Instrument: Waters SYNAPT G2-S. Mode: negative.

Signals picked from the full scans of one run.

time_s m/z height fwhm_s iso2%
404 397.222 5.0e2 25 -
406 693.306 2.5e3 9 22
406 492.242 1.9e3 5 -
406 268.037 1.7e3 5 -
406 571.286 1.6e3 7 -
406 121.030 1.4e3 5 -
406 501.216 1.4e3 5 -
406 237.113 8.3e2 5 -
406 295.119 7.4e2 21 -
406 407.173 6.5e2 7 -
406 351.048 6.0e2 5 -
407 561.308 1.8e3 9 -
407 546.285 9.8e2 9 -
407 275.093 6.8e2 6 -
407 207.994 4.4e2 17 -
407 404.172 4.2e2 5 -
408 269.175 3.1e3 4 -
408 361.140 1.3e3 5 -
408 356.153 9.1e2 5 -
408 533.309 7.0e2 6 -
408 592.254 4.7e2 12 -
409 634.261 2.3e3 5 -
409 702.250 1.4e3 5 -
409 421.258 1.3e3 7 -
409 499.200 9.3e2 7 -
409 209.119 8.6e2 7 -
409 385.221 5.8e2 28 -
409 551.321 5.4e2 14 -
409 381.226 5.0e2 7 -
409 277.107 4.5e2 18 -
409 272.091 4.5e2 5 -
409 293.140 4.5e2 5 -
410 519.331 2.4e3 4 -
410 562.241 1.3e3 10 -
410 193.086 1.1e3 5 -
410 1035.557 1.0e3 4 -
410 303.218 1.0e3 6 -
410 575.190 8.6e2 4 -
410 862.453 8.2e2 13 -
410 343.119 7.5e2 8 -
